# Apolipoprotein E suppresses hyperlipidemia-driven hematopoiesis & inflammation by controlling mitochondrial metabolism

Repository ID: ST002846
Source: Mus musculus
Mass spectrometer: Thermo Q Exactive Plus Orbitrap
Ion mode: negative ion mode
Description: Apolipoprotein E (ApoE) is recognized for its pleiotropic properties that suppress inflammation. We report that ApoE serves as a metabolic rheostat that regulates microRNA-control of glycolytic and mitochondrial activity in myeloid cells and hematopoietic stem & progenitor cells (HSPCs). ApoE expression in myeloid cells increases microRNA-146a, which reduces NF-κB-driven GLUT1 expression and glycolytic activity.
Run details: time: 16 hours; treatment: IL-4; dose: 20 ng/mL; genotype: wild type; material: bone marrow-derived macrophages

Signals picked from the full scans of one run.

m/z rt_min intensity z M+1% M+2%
73.030 7.91 4.7e5 - - -
223.009 7.91 4.2e5 - - -
184.945 7.91 3.3e5 - - -
331.033 7.91 2.9e5 - - -
168.832 7.91 2.7e5 - - -
166.028 7.91 2.1e5 - - -
85.005 7.91 2.0e5 - - -
126.031 7.91 2.0e5 - - -
138.890 7.91 1.8e5 - - -
197.022 7.91 1.8e5 - - -
127.015 7.91 1.8e5 - - -
129.033 7.91 1.7e5 - - -
231.068 7.91 1.7e5 - - -
192.067 7.91 1.5e5 - - -
194.059 7.91 1.5e5 - - -
139.017 7.91 1.5e5 - - -
226.007 7.91 1.4e5 - - -
188.951 7.91 1.0e5 - - -
343.090 7.91 8.3e4 - - -
80.975 7.93 1.3e6 - - -
162.957 7.93 1.0e6 - - -
132.900 7.93 9.0e5 - - -
171.028 7.93 8.0e5 - - -
179.056 7.93 6.4e5 - - -
148.980 7.93 5.9e5 - - -
387.080 7.93 5.4e5 - - -
222.970 7.93 4.7e5 - - -
186.775 7.93 4.5e5 - - -
182.947 7.93 4.2e5 - - -
198.925 7.93 3.9e5 - - -
252.980 7.93 3.1e5 - - -
156.067 7.93 3.0e5 - - -
147.030 7.93 2.8e5 - - -
199.098 7.93 2.6e5 - - -
206.992 7.93 2.6e5 - - -
186.975 7.93 2.5e5 - - -
161.843 7.93 2.4e5 - - -
200.922 7.93 2.4e5 - - -
216.088 7.93 2.3e5 - - -
159.845 7.93 1.9e5 - - -
